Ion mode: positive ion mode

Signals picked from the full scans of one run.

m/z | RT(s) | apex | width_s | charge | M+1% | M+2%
675.667 | 905 | 1.3e1 | 4 | - | - | -
125.974 | 905 | 1.1e1 | 8 | - | - | -
496.475 | 906 | 6.3e1 | 6 | - | - | -
506.473 | 906 | 4.6e1 | 5 | - | - | -
590.554 | 906 | 4.4e1 | 12 | 1 | 53 | -
568.572 | 906 | 4.3e1 | 6 | - | - | -
664.649 | 906 | 2.5e1 | 6 | - | - | -
541.205 | 906 | 2.3e1 | 4 | - | - | -
647.642 | 906 | 2.1e1 | 6 | - | - | -
117.958 | 906 | 2.0e1 | 9 | - | - | -
114.014 | 906 | 1.9e1 | 10 | - | - | -
486.491 | 906 | 1.8e1 | 7 | - | - | -
661.649 | 906 | 1.7e1 | 8 | - | - | -
457.346 | 906 | 1.6e1 | 3 | - | - | -
520.485 | 906 | 5.8e1 | 14 | - | - | -
584.499 | 906 | 2.2e1 | 7 | - | - | -
464.432 | 906 | 1.5e1 | 4 | - | - | -
718.725 | 906 | 1.3e1 | 4 | - | - | -
576.535 | 907 | 5.9e1 | 8 | - | - | -
115.964 | 907 | 5.0e1 | 28 | - | - | -
509.491 | 907 | 2.8e1 | 13 | - | - | -
143.068 | 907 | 2.5e1 | 15 | - | - | -
468.455 | 907 | 2.5e1 | 5 | - | - | -
589.552 | 907 | 2.4e1 | 10 | - | - | -
685.645 | 907 | 1.7e1 | 4 | - | - | -
111.949 | 907 | 1.4e1 | 3 | - | - | -
545.500 | 907 | 1.3e1 | 5 | - | - | -
186.980 | 907 | 5.7e1 | 14 | - | - | -
574.521 | 907 | 4.7e1 | 5 | - | - | -
648.627 | 907 | 4.3e1 | 5 | 1 | 53 | -
537.513 | 907 | 3.3e1 | 15 | - | - | -
616.578 | 907 | 2.9e1 | 3 | - | - | -
555.558 | 907 | 2.6e1 | 4 | - | - | -
449.261 | 907 | 1.8e1 | 3 | - | - | -
704.705 | 907 | 1.7e1 | 5 | - | - | -
683.640 | 907 | 1.6e1 | 6 | - | - | -
487.485 | 907 | 9.1e0 | 4 | - | - | -
546.504 | 908 | 5.2e1 | 5 | - | - | -
644.604 | 908 | 3.3e1 | 4 | - | - | -
584.611 | 908 | 1.8e1 | 4 | - | - | -
102.086 | 908 | 1.3e1 | 4 | - | - | -
728.682 | 908 | 1.2e1 | 6 | - | - | -
258.902 | 908 | 8.8e0 | 5 | - | - | -
608.605 | 908 | 5.5e1 | 8 | - | - | -
548.517 | 908 | 5.5e1 | 4 | 1 | 57 | -
539.528 | 908 | 3.0e1 | 6 | - | - | -
558.509 | 908 | 2.7e1 | 7 | - | - | -
607.594 | 908 | 2.0e1 | 4 | - | - | -
690.680 | 908 | 2.0e1 | 3 | - | - | -
182.958 | 909 | 6.7e1 | 3 | - | - | -
510.490 | 909 | 5.9e1 | 5 | - | - | -
632.602 | 909 | 4.8e1 | 4 | - | - | -
586.526 | 909 | 3.4e1 | 7 | - | - | -
660.636 | 909 | 3.4e1 | 9 | - | - | -
635.626 | 909 | 2.9e1 | 11 | - | - | -
667.608 | 909 | 1.5e1 | 5 | - | - | -
574.529 | 909 | 5.1e1 | 10 | - | - | -
636.639 | 909 | 4.2e1 | 4 | - | - | -
519.468 | 909 | 1.6e1 | 4 | - | - | -
442.433 | 909 | 1.4e1 | 4 | - | - | -
178.990 | 909 | 1.1e1 | 5 | - | - | -
301.149 | 909 | 9.7e0 | 5 | - | - | -
243.881 | 910 | 5.4e1 | 5 | 1 | 24 | 53
223.986 | 910 | 4.3e1 | 23 | - | - | -
730.715 | 910 | 1.4e1 | 4 | - | - | -
306.892 | 910 | 1.3e1 | 8 | - | - | -
575.373 | 910 | 1.2e1 | 7 | - | - | -
580.567 | 910 | 5.8e1 | 8 | - | - | -
506.461 | 910 | 4.6e1 | 3 | - | - | -
165.986 | 910 | 3.5e1 | 4 | - | - | -
100.956 | 910 | 2.0e1 | 11 | - | - | -
102.504 | 910 | 1.5e1 | 12 | - | - | -
510.497 | 911 | 6.5e1 | 8 | - | - | -
550.526 | 911 | 6.5e1 | 15 | - | - | -
634.625 | 911 | 5.8e1 | 6 | - | - | -
101.964 | 911 | 1.5e1 | 12 | - | - | -
113.515 | 911 | 1.3e1 | 10 | - | - | -
532.478 | 911 | 4.1e1 | 9 | - | - | -
146.984 | 911 | 2.9e1 | 3 | - | - | -
313.905 | 911 | 1.6e1 | 3 | - | - | -
731.699 | 911 | 1.3e1 | 6 | - | - | -
618.587 | 912 | 6.4e1 | 14 | - | - | -
581.584 | 912 | 3.7e1 | 7 | - | - | -
470.477 | 912 | 3.3e1 | 5 | - | - | -
535.500 | 912 | 2.5e1 | 8 | - | - | -
528.430 | 912 | 8.4e0 | 5 | - | - | -
182.962 | 912 | 5.6e1 | 5 | 1 | 18 | -
526.518 | 912 | 4.5e1 | 8 | - | - | -
616.569 | 912 | 4.4e1 | 4 | - | - | -
544.482 | 912 | 2.8e1 | 6 | - | - | -
507.461 | 912 | 2.3e1 | 4 | - | - | -
670.627 | 912 | 2.3e1 | 4 | - | - | -
530.466 | 912 | 2.3e1 | 4 | - | - | -
505.452 | 912 | 1.7e1 | 11 | - | - | -
393.301 | 912 | 1.1e1 | 8 | - | - | -
105.952 | 912 | 1.0e1 | 6 | - | - | -
520.475 | 913 | 6.0e1 | 6 | 1 | 44 | -
540.535 | 913 | 6.0e1 | 6 | - | - | -
590.564 | 913 | 5.6e1 | 9 | - | - | -
566.565 | 913 | 5.4e1 | 6 | - | - | -
